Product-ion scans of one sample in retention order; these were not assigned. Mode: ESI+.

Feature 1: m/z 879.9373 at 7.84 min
848.9152 | 5 / 830.8829 | 13 / 816.8701 | 18 / 811.8503 | 7 / 798.8575 | 100 / 788.8347 | 36 / 770.8254 | 17 / 761.0447 | 4 / 580.6547 | 5 / 456.7856 | 5 / 373.6844 | 6 / 363.7311 | 5 / 295.7668 | 5 / 113.1432 | 4

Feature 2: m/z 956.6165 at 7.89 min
613.4111 | 3 / 547.4015 | 5 / 523.4016 | 3 / 505.3890 | 89 / 313.2738 | 100 / 309.1698 | 3 / 267.1591 | 99 / 249.1489 | 2 / 239.2374 | 3 / 193.1224 | 14 / 175.1117 | 2 / 83.0860 | 3 / 81.0341 | 3

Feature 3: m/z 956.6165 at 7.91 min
601.4118 | 3 / 547.4023 | 5 / 523.4008 | 3 / 505.3890 | 85 / 313.2737 | 100 / 309.1699 | 3 / 267.1591 | 98 / 239.2376 | 3 / 193.1229 | 13 / 83.0860 | 3 / 81.0342 | 3

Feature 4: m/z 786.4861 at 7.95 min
645.4736 | 36 / 613.4468 | 57 / 351.2174 | 4 / 337.2737 | 2 / 320.2230 | 6 / 295.1907 | 14 / 277.1800 | 83 / 249.1851 | 11 / 231.1747 | 7 / 203.1799 | 4 / 193.1222 | 2 / 184.0735 | 100 / 137.0598 | 13 / 86.0970 | 3 / 81.0704 | 2

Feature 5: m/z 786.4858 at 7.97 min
645.4731 | 26 / 613.4465 | 39 / 351.2169 | 2 / 320.2211 | 4 / 295.1899 | 9 / 277.1798 | 64 / 249.1848 | 9 / 231.1748 | 5 / 203.1794 | 3 / 184.0734 | 100 / 137.0599 | 9 / 86.0969 | 2

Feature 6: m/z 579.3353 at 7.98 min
449.2359 | 8 / 431.2271 | 6 / 385.1826 | 11 / 373.1833 | 4 / 369.2259 | 4 / 355.1741 | 7 / 329.1940 | 4 / 327.1419 | 4 / 309.1310 | 11 / 283.1508 | 22 / 253.1409 | 36 / 223.1304 | 9 / 207.0990 | 100 / 193.1205 | 3 / 177.0884 | 99 / 147.0649 | 14 / 117.0549 | 23 / 86.8848 | 3

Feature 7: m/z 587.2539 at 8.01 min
361.1785 | 2 / 275.2006 | 2 / 227.0834 | 100 / 211.1093 | 7 / 193.1195 | 3 / 191.1069 | 3 / 183.0576 | 4 / 173.0964 | 2 / 161.0959 | 2 / 155.0468 | 17 / 135.0806 | 18 / 98.9847 | 84

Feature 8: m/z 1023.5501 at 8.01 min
1023.5391 | 43 / 977.5088 | 100 / 959.4974 | 24 / 937.4771 | 67 / 931.4647 | 28 / 919.4742 | 30 / 897.4440 | 82 / 891.4355 | 49 / 879.4350 | 55 / 851.4025 | 83 / 827.4060 | 33 / 811.3726 | 35 / 787.3710 | 61 / 755.3413 | 25 / 747.3453 | 21 / 713.3321 | 30 / 587.2285 | 27 / 347.0948 | 21

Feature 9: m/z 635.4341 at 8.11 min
369.2258 | 4 / 339.2156 | 4 / 325.1986 | 4 / 285.1671 | 4 / 267.1565 | 3 / 255.1569 | 5 / 253.1410 | 36 / 251.1252 | 4 / 239.1254 | 16 / 223.1302 | 89 / 209.1148 | 10 / 207.0989 | 46 / 193.1198 | 35 / 179.1040 | 32 / 177.0884 | 100 / 163.0727 | 24 / 131.1068 | 7 / 59.0500 | 4

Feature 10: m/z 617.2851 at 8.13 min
617.2863 | 100 / 561.2234 | 5 / 517.1976 | 5 / 499.1862 | 3 / 461.1302 | 1 / 443.1234 | 5 / 381.1675 | 2 / 363.1561 | 1 / 277.1176 | 17 / 253.1413 | 2 / 223.1304 | 8 / 221.0551 | 4 / 207.0991 | 2 / 193.1197 | 8 / 177.0885 | 10 / 177.0292 | 1 / 146.9818 | 3 / 141.0885 | 1

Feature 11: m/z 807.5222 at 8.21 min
807.5231 | 100 / 789.5045 | 1 / 736.7683 | 1 / 721.4488 | 12 / 709.4492 | 1 / 551.2836 | 18 / 520.6694 | 1 / 497.3085 | 15 / 448.7036 | 1 / 377.9555 | 1 / 333.2030 | 4 / 313.2724 | 1 / 195.1355 | 1 / 193.1194 | 7 / 185.0773 | 1 / 184.0737 | 13 / 179.1043 | 4 / 177.0889 | 5

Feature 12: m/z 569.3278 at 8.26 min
569.3268 | 72 / 509.3064 | 10 / 423.2327 | 100

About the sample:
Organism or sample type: Ratibida pinnata
Acquired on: Orbitrap Fusion
Study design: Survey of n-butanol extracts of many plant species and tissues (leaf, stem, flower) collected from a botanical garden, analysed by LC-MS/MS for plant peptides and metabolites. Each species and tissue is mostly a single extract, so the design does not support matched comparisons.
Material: flower
Setting: botanical garden, adult live plants
Title: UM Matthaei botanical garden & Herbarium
